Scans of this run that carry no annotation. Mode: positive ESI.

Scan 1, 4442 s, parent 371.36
244.2299[999]; 245.1908[808]; 259.2430[693]; 234.2426[691]; 289.2831[688]; 162.1427[625]; 260.2559[590]; 261.2793[551]; 204.2626[546]; 136.1327[499]; 190.1567[454]; 258.2691[452]; 235.2875[450]; 288.3066[443]; 135.1277[410]; 161.1712[408]; 148.1150[395]; 216.1807[381]; 147.0930[379]; 274.2948[373]; 217.2575[365]; 205.2166[338]; 176.2110[330]; 275.3423[329]; 230.2144[316]; 150.1515[293]; 219.2610[272]; 203.2249[270]

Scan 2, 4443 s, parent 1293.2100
1275.5146[999]; 1041.9701[695]; 666.7947[603]; 1039.9963[424]; 1276.7538[378]; 1257.4430[301]; 694.6889[297]; 1264.3135[212]; 1233.3031[204]; 1235.4347[200]; 1224.2623[188]; 932.9893[187]; 1274.8555[184]; 1082.1598[180]; 1135.2805[155]; 1236.9535[150]; 1205.6138[148]; 1258.5061[135]; 1146.2581[132]; 1282.1938[131]; 681.7173[130]; 1219.3392[124]; 629.6603[123]; 1247.3385[120]; 680.8827[120]; 627.4117[110]; 936.4144[101]; 1098.0712[94]

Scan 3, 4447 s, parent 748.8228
731.7963[999]; 730.7845[279]; 552.5853[103]; 356.3666[103]; 702.7879[65]; 183.9114[57]; 364.1631[56]; 618.8035[35]; 370.2344[32]; 328.4012[30]; 594.7502[27]; 426.4840[23]; 520.6212[17]; 713.8756[16]; 713.0691[16]; 607.6537[16]; 624.7608[16]; 338.3903[15]; 563.6371[15]; 660.7859[14]; 510.5114[14]; 352.3508[13]; 580.6028[13]; 688.8558[12]; 716.7623[12]; 692.8251[12]; 608.6750[12]; 437.3499[11]

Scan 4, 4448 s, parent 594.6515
272.3001[999]; 300.3532[438]; 356.4119[87]; 338.4113[75]; 352.4368[54]; 310.3447[44]; 506.6115[42]; 436.5198[42]; 282.3160[38]; 394.4781[35]; 339.3907[15]; 538.6156[11]; 576.6417[10]

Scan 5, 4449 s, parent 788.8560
771.8469[999]; 770.8850[470]; 184.0490[157]; 753.8863[143]; 284.2654[68]; 603.5294[65]; 770.0867[50]; 752.8614[48]; 647.7291[31]; 340.3342[31]; 742.7338[21]; 326.3145[19]; 690.7198[18]; 714.8361[17]; 338.3477[15]; 754.7590[15]; 491.5696[14]; 476.4822[14]; 193.2116[14]; 758.9214[13]; 592.8908[13]; 604.6503[13]; 761.0291[12]; 590.7668[11]; 632.7433[11]; 646.6673[11]; 751.7859[11]; 744.9642[10]

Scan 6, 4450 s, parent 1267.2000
1249.3865[999]; 1250.4192[325]; 1232.2971[269]; 1221.5936[212]; 1231.2958[177]; 1207.4443[153]; 1258.2063[122]; 1204.4519[107]; 1065.6052[96]; 638.7259[94]; 1087.4833[85]; 1137.2148[82]; 1135.4442[66]; 1209.4010[65]; 982.8076[54]; 1180.6243[54]; 1236.1256[53]; 849.4292[52]; 1159.9648[51]; 1000.1528[51]; 1236.8638[50]; 937.1155[49]; 1213.3505[49]; 624.4755[48]; 692.7619[47]; 446.7184[45]; 1225.5614[45]; 1206.5532[43]

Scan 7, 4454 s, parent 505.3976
487.5001[999]; 488.4013[167]; 151.1514[122]; 193.2372[104]; 497.3296[101]; 256.2903[94]; 282.8131[80]; 445.9902[71]; 337.2245[69]; 154.9238[60]; 109.0891[58]; 323.2558[55]; 489.1722[53]; 496.0351[46]; 365.4078[43]; 393.2143[39]; 137.1292[36]; 494.0191[34]; 478.2198[32]; 431.2468[31]; 329.1799[30]; 462.5003[29]; 449.4439[28]; 469.3628[25]; 265.1630[25]; 174.9729[25]; 263.3294[25]; 417.2560[24]

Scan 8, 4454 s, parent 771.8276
753.8197[999]; 687.8067[95]; 715.7749[87]; 701.6979[85]; 645.6418[81]; 631.6597[74]; 463.5314[70]; 659.6846[70]; 393.3836[70]; 533.6028[67]; 561.6042[66]; 519.5633[63]; 603.6666[62]; 547.6447[61]; 673.7173[61]; 505.5461[59]; 435.5244[59]; 365.3480[58]; 617.6407[56]; 407.4197[56]; 491.5456[56]; 309.2579[53]; 351.3940[52]; 575.7003[51]; 449.5265[51]; 589.7806[50]; 337.3987[47]; 713.7498[46]

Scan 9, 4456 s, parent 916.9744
882.0762[999]; 900.0826[251]; 899.1815[201]; 864.0365[131]; 881.4433[85]; 843.0585[34]; 898.3385[20]; 824.0718[13]; 760.0035[12]; 838.0287[11]; 632.7598[10]

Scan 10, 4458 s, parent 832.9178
832.9166[999]; 184.0727[418]; 814.9025[39]; 576.6407[32]; 520.5796[26]; 590.6567[24]; 300.3249[11]; 97.1006[10]; 124.9990[10]; 109.1006[8]; 95.0848[8]; 562.6266[7]; 342.3351[6]; 151.1474[6]; 137.1329[6]; 284.2944[5]; 123.1166[5]

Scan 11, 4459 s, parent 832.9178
815.9167[999]; 814.9435[573]; 797.9623[140]; 184.0855[132]; 576.7300[69]; 590.7154[47]; 734.8842[37]; 520.5979[33]; 521.6137[26]; 734.1489[25]; 522.5391[25]; 594.5906[24]; 370.4426[22]; 800.7416[22]; 796.9765[22]

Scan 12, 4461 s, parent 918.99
884.0320[999]; 902.0618[644]; 901.2609[171]; 866.0008[170]; 619.6962[73]; 645.7301[67]; 647.7470[36]; 900.3845[28]; 882.6782[28]; 594.8247[26]; 650.8542[24]; 845.1252[24]; 673.7792[21]; 591.7036[15]; 667.5706[14]; 884.9063[14]; 826.0621[13]; 856.1196[12]; 858.1326[12]; 651.8229[11]; 563.7035[10]

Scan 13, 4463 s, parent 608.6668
608.6684[999]; 282.3147[135]; 352.3928[45]; 296.3302[44]; 590.6577[37]; 436.4860[14]; 300.3253[12]; 520.5792[11]; 591.6619[9]; 286.3091[7]; 478.5334[6]; 356.3878[6]

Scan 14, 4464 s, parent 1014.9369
687.7175[999]; 659.6885[736]; 715.7582[652]; 997.9826[359]; 603.5940[195]; 631.6493[86]; 713.7568[29]; 743.7941[28]; 605.6265[23]; 980.0540[21]; 689.6947[20]; 741.7828[16]; 688.5065[14]

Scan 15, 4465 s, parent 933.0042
916.1221[999]; 898.0560[846]; 915.2882[413]; 880.1294[255]; 605.6648[160]; 633.7634[154]; 577.5469[90]; 659.7247[85]; 631.6406[59]; 858.0741[57]; 914.3314[54]; 687.7388[40]; 661.6760[36]; 857.1769[31]; 870.1768[26]; 603.6352[25]; 872.1093[23]; 877.0653[20]; 607.6023[19]; 409.4024[18]; 675.8992[16]; 576.3093[15]; 854.2563[13]; 632.8962[12]; 899.2152[12]; 871.1762[12]; 521.5234[12]; 677.5782[12]

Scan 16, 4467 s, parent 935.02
917.1125[999]; 900.1100[136]; 899.0867[125]; 918.0850[86]; 916.1592[59]; 880.0539[38]; 661.6804[30]; 882.1122[24]; 633.7566[23]; 663.7706[19]; 635.7194[17]; 605.5991[17]; 579.6109[12]; 886.2397[11]; 577.6643[11]; 549.5199[10]

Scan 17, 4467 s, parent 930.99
914.1642[999]; 896.1019[534]; 913.2624[532]; 631.7028[152]; 603.6082[111]; 878.0491[77]; 912.4216[74]; 895.1928[73]; 339.3429[73]; 605.7081[58]; 367.4428[56]; 325.3116[54]; 283.2567[54]; 297.2265[53]; 659.7661[46]; 269.2319[44]; 535.5647[43]; 507.6656[43]; 633.7537[42]; 451.4443[40]; 353.3607[39]; 241.1460[39]; 521.6223[39]; 857.2053[39]; 409.5004[38]; 381.3347[37]; 395.4573[37]; 577.7120[36]

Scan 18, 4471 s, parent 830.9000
813.9146[999]; 812.9212[599]; 732.7897[234]; 795.8857[133]; 183.9950[106]; 340.3973[73]; 794.9656[57]; 284.3444[49]; 774.9362[45]; 796.9797[37]; 452.3940[35]; 562.6589[35]; 772.9952[32]; 704.5560[30]; 579.4087[30]; 689.6536[25]; 787.1949[24]; 746.3553[24]; 410.3743[22]; 368.4124[22]; 788.9031[19]; 338.3798[19]; 561.6893[17]; 770.7211[17]; 754.8798[16]; 673.7455[16]; 589.6508[15]; 747.2197[15]

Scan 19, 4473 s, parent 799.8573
781.8962[999]; 631.8167[115]; 673.8515[103]; 687.7581[103]; 715.8309[96]; 645.7413[93]; 477.5770[89]; 659.7980[86]; 519.5440[77]; 617.7412[73]; 547.6441[71]; 603.6726[70]; 729.8472[67]; 782.9724[66]; 505.5807[64]; 421.5022[62]; 561.6761[62]; 743.8881[58]; 589.7396[55]; 351.4157[50]; 668.7722[48]; 435.4226[47]; 701.6340[47]; 533.5925[46]; 393.3665[46]; 491.4939[43]; 575.7729[42]; 463.5324[41]

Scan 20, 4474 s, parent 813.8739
795.9248[999]; 631.7798[142]; 757.9527[136]; 715.8336[131]; 743.8849[123]; 645.7588[118]; 729.8409[116]; 659.8055[113]; 561.6060[108]; 673.8898[107]; 687.8214[103]; 589.6111[101]; 617.7836[99]; 519.5969[98]; 701.9009[97]; 603.6960[97]; 575.5736[94]; 477.5411[91]; 547.6238[74]; 505.6112[74]; 184.1462[73]; 421.4119[71]; 755.8878[68]; 463.5105[67]; 491.5085[61]; 533.6212[60]; 435.4585[59]; 379.4595[58]

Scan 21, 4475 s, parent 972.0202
954.1747[999]; 955.1379[303]; 936.1588[172]; 937.2436[131]; 715.8079[88]; 916.1288[80]; 944.3397[60]; 899.1104[47]; 689.8312[47]; 912.2510[42]; 918.2678[41]; 817.1199[39]; 900.3872[36]; 898.1724[35]; 632.8420[34]; 856.0674[32]; 687.9362[30]; 257.2017[30]; 930.0709[30]; 924.1932[29]; 882.1522[29]; 323.3289[28]; 911.2858[27]; 838.1022[27]; 942.0834[26]; 914.4006[26]; 901.9802[26]; 649.6526[25]

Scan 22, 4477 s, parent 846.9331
846.9346[999]; 590.6586[92]; 534.5964[50]; 828.9260[45]; 591.6626[41]; 829.9286[28]; 535.5995[21]; 562.6279[7]; 594.6542[7]; 576.6436[7]; 830.9316[7]; 592.6644[6]; 296.3304[6]

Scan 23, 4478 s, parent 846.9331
829.0541[999]; 590.7560[499]; 534.6886[254]; 830.0645[206]; 591.7846[58]

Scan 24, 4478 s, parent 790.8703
773.8590[999]; 605.5839[398]; 772.8232[372]; 592.6918[182]; 744.8390[45]; 552.6022[33]; 356.4310[32]; 755.9404[32]; 730.7429[29]; 300.3484[22]; 649.6172[18]; 534.6352[14]; 409.4393[14]; 197.1639[14]; 535.7744[13]; 340.3113[12]; 756.7681[11]; 169.1296[10]; 426.3986[10]; 606.7133[10]

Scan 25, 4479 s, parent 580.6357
426.5011[999]; 384.4731[320]; 492.6033[60]; 562.7267[50]; 282.3341[45]; 563.7250[29]; 427.1923[26]; 468.5731[17]; 296.3672[16]; 548.6649[12]

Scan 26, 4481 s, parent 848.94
848.9399[999]; 591.6620[157]; 829.9285[102]; 535.5991[78]; 590.6584[58]; 592.6655[54]; 830.9324[48]; 534.5962[39]; 536.6035[23]; 595.6564[14]; 563.6301[13]; 577.6465[11]

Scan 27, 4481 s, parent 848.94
830.1559[999]; 591.8525[316]; 535.8442[141]; 590.8179[131]; 534.7941[79]

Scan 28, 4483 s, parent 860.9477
843.8253[999]; 842.3395[44]; 370.4582[34]; 184.1428[22]; 576.7654[21]; 548.6976[18]; 577.7157[17]; 197.2405[16]; 211.2627[16]; 253.2604[15]; 579.6746[14]; 169.1561[13]; 844.5031[12]; 300.3761[12]; 825.9595[12]; 225.2327[12]; 223.1638[11]; 841.5169[11]; 181.1241[10]

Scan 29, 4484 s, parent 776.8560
759.8715[999]; 759.1982[228]; 300.3199[79]; 356.4149[49]; 646.7433[42]; 580.6373[33]; 272.3303[23]; 758.0934[23]; 301.3533[18]; 622.7505[14]; 730.9233[12]

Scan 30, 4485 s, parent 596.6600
358.4343[999]; 359.0897[28]

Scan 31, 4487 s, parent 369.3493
369.3505[999]; 161.1319[139]; 147.1164[134]; 135.1164[100]; 175.1475[62]; 109.1007[60]; 149.1320[59]; 243.2098[56]; 259.2413[54]; 215.1789[54]; 189.1632[49]; 257.2254[45]; 95.0849[45]; 233.2258[42]; 287.2721[42]; 203.1790[40]; 123.1164[34]; 229.1941[32]; 273.2564[31]; 121.1008[31]; 163.1476[29]; 201.1635[25]; 205.1945[24]; 219.2102[24]; 97.1006[22]; 217.1944[22]; 247.2411[22]; 133.1007[19]

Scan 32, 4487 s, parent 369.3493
243.2380[999]; 233.2553[652]; 287.2911[640]; 161.1547[585]; 259.2663[522]; 147.1276[511]; 203.2187[500]; 135.1458[486]; 257.2243[482]; 189.1966[454]; 175.1844[358]; 273.2633[354]; 149.1358[336]; 215.1730[311]; 229.1835[290]; 219.2652[253]; 247.2553[220]; 313.3317[206]; 205.2250[195]; 217.2124[192]; 245.2227[164]; 285.3534[146]; 179.2112[134]; 109.1093[131]; 201.1547[126]; 271.3294[125]; 165.1970[122]; 261.2844[97]

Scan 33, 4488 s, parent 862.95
845.9561[999]; 845.1783[284]; 844.1971[82]; 356.4273[62]; 563.5861[50]; 372.3771[40]; 591.5558[35]; 577.6025[31]; 589.7653[22]; 371.4166[22]; 606.7250[21]; 370.3610[19]; 843.3820[17]; 565.6385[13]; 603.5714[13]; 830.2136[13]; 203.1388[12]; 578.7068[12]; 239.2357[12]; 225.2078[12]; 816.1638[11]; 664.7776[10]; 300.3066[10]; 575.5956[10]

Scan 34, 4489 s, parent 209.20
149.0186[999]; 191.0070[822]; 167.0638[635]; 182.2357[172]; 191.9575[23]; 168.1049[12]

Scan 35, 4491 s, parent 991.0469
689.7279[999]; 579.6166[751]; 717.7753[529]; 605.5925[317]; 691.7788[276]; 974.0652[144]; 663.7225[92]; 577.6167[90]; 607.6563[86]; 661.7350[70]; 973.2402[57]; 703.7455[31]; 690.3799[30]; 719.8363[26]; 551.5199[26]; 591.6573[24]; 705.7925[22]; 745.8633[21]; 956.0997[19]; 633.7065[19]; 731.8690[17]; 926.2672[16]; 635.6791[13]; 938.2469[12]

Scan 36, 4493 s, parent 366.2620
366.2626[999]; 197.0586[953]; 269.2595[305]; 253.1285[298]; 335.2639[272]; 207.1940[272]; 322.8012[265]; 188.2007[262]; 195.8389[255]; 275.1565[252]; 250.8691[248]; 165.0672[241]; 194.2165[241]

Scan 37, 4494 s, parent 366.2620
308.9590[999]; 348.1995[460]; 339.9740[389]; 349.3184[363]; 311.2903[155]; 321.3827[125]; 310.3101[92]; 306.2885[89]; 330.1056[80]; 271.2379[72]; 137.1573[70]; 317.2867[69]; 269.1284[64]; 296.1406[60]; 324.3922[60]; 122.9639[60]; 303.0975[58]; 331.3226[52]; 217.2630[47]; 170.1129[44]; 128.1660[43]; 262.2393[42]; 266.2371[39]; 279.1298[37]; 169.1166[35]; 298.3681[34]; 171.0875[32]; 136.0540[30]

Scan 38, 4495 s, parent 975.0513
957.0915[999]; 958.0602[909]; 940.1361[495]; 922.0347[223]; 919.0995[123]; 675.7703[109]; 939.0800[107]; 919.9623[105]; 899.1966[94]; 927.1799[77]; 703.9007[66]; 900.0388[61]; 652.8071[60]; 901.2309[58]; 966.0814[53]; 217.1656[48]; 896.1447[45]; 666.7913[43]; 649.6768[42]; 283.2678[40]; 568.6240[39]; 593.7913[38]; 701.7622[37]; 789.0884[36]; 905.1010[34]; 903.2751[33]; 651.3566[32]; 913.9097[32]

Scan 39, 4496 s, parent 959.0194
924.0071[999]; 942.0284[278]; 905.9786[133]; 941.1680[107]; 885.1018[28]; 865.9713[16]; 940.1556[14]

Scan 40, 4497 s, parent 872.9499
856.0454[999]; 854.9896[756]; 774.8800[261]; 837.9744[239]; 687.7068[87]; 838.9379[68]; 578.7175[65]; 836.8698[63]; 575.4194[61]; 340.3990[61]; 844.8817[60]; 816.9988[56]; 789.0543[54]; 732.8374[50]; 284.3031[49]; 815.0688[46]; 830.9396[45]; 599.4816[42]; 619.9254[40]; 746.8858[40]; 606.7537[34]; 410.4442[32]; 522.5986[31]; 690.9020[31]; 812.8644[30]; 616.7604[30]; 564.7129[28]; 576.6034[28]

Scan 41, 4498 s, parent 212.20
141.1402[999]; 58.0825[499]; 195.1923[392]; 123.1498[262]; 169.1248[174]; 140.1566[123]; 171.0957[116]; 180.2046[69]; 172.1881[34]; 109.1373[24]; 156.1101[21]; 127.0875[19]; 153.1301[18]; 130.1268[13]

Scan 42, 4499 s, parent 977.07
921.8109[999]; 108.1429[682]; 708.4608[617]; 185.1107[614]; 920.6549[600]; 652.5759[587]; 431.0150[544]; 234.9632[544]; 131.8216[539]; 824.3990[536]; 931.7742[535]; 595.5616[511]; 114.9818[503]; 815.7729[500]; 149.0372[498]; 209.7556[484]; 430.1466[475]; 366.8065[446]

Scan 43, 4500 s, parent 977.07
959.1354[999]; 977.0748[381]; 921.9844[190]; 940.9940[104]; 942.0442[94]; 960.1626[84]; 958.5037[65]; 677.6821[42]; 703.6595[35]; 705.8348[30]; 689.7785[28]; 719.7422[27]; 928.0937[24]; 921.2628[22]; 924.0920[17]; 535.5421[16]; 900.9782[16]; 675.6328[13]; 914.3730[13]; 395.0894[13]; 691.8069[12]; 866.4941[12]; 549.6515[12]; 812.2324[12]; 893.1273[11]; 356.4399[11]; 949.2819[11]; 690.6802[10]

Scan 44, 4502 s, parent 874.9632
858.0053[999]; 857.1977[435]; 575.5491[146]; 601.4893[104]; 839.9957[89]; 577.6486[68]; 856.0825[63]; 603.5324[53]; 578.8319[36]; 522.6580[35]; 579.7458[33]; 689.8491[33]; 342.4004[32]; 839.0234[28]; 197.1769[24]; 523.5909[23]; 841.0218[22]; 590.7496[21]; 562.6030[19]; 576.5912[17]; 618.7683[17]; 605.6955[16]; 831.3021[12]; 591.7287[11]; 211.1701[11]; 821.9791[11]; 519.5885[11]; 169.1717[10]

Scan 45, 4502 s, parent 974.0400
217.1214[999]; 323.3278[206]; 665.7314[159]; 956.0419[153]; 189.0918[148]; 918.0094[143]; 538.5545[127]; 233.0007[125]; 629.0727[122]; 145.9832[118]; 458.0657[116]; 460.7111[116]; 338.2035[113]; 543.3147[113]; 376.8251[113]; 890.9098[113]; 556.7372[109]; 845.2646[109]; 389.3412[106]; 120.9720[102]

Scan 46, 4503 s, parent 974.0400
956.1704[999]; 957.1933[878]; 939.1815[729]; 665.9052[277]; 918.1594[258]; 651.1375[244]; 217.2153[159]; 651.8662[157]; 259.3026[133]; 913.5027[124]; 914.2401[110]; 938.0944[98]; 946.0447[95]; 689.7160[89]; 900.3635[86]; 691.7957[84]; 830.9591[82]; 577.6188[81]; 927.0977[69]; 820.0325[67]; 917.1858[63]; 618.8250[58]; 704.9396[56]; 889.0552[56]; 836.0377[56]; 940.3691[54]; 894.7737[54]; 944.2323[54]

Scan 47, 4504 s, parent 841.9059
823.9619[999]; 687.8745[140]; 589.6746[136]; 631.7211[114]; 757.9626[110]; 575.6108[100]; 673.7761[97]; 603.6906[97]; 617.7714[97]; 701.8425[96]; 715.9499[94]; 771.9713[92]; 785.9006[84]; 561.6178[81]; 645.7413[80]; 659.7964[78]; 729.8027[77]; 505.5706[72]; 547.5717[72]; 533.6973[64]; 491.4763[64]; 449.4653[64]; 463.4913[63]; 743.8718[58]; 477.5117[47]; 193.2165[45]; 337.3965[42]; 393.4428[40]

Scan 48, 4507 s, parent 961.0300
926.0569[999]; 944.0767[692]; 943.2435[138]; 908.1736[113]; 687.7213[45]; 661.6190[42]; 605.5999[24]; 942.2892[21]; 633.7068[20]; 945.1411[17]; 577.5859[15]; 887.1197[13]; 900.1069[12]; 898.0929[12]; 907.4737[11]

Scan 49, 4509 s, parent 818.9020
801.9851[999]; 801.2966[221]; 773.0571[30]; 633.7425[24]; 800.4289[21]; 580.6040[20]; 547.6079[16]; 562.7882[16]; 664.8391[13]; 463.6682[12]; 591.6723[11]

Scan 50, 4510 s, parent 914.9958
897.0032[999]; 898.0283[886]; 880.1033[408]; 879.1994[165]; 856.9885[158]; 816.9973[100]; 859.0628[94]; 831.0157[86]; 883.0314[68]; 872.9869[62]; 592.7175[60]; 788.9591[45]; 620.6321[42]; 662.7986[40]; 855.0619[40]; 494.5970[39]; 865.0367[37]; 648.8860[36]; 606.7031[33]; 193.2488[32]; 689.7141[30]; 732.8060[30]; 659.6757[27]; 690.8477[26]; 536.6468[25]; 564.7241[25]; 816.0392[23]; 451.5288[22]

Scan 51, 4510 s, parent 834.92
184.0726[999]; 356.3887[203]; 185.0768[166]; 338.3781[127]; 300.3254[65]; 186.0767[62]; 493.8550[54]; 352.2610[52]; 273.0218[48]; 113.9791[44]; 339.3816[44]; 370.0025[42]; 205.8893[42]; 146.1126[40]; 690.3035[39]; 372.1454[38]

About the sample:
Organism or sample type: Homo sapiens
Acquired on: LTQ Orbitrap Velos
Preparation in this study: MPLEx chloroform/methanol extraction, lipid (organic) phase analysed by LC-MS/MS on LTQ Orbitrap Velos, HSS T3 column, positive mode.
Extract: MPLEx chloroform phase (lipids)
Material: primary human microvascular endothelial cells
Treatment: mock infection
Method: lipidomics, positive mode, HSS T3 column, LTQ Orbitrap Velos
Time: 0 h
Project: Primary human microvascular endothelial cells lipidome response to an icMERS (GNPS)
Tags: omics, lipidomics, MERS-CoV
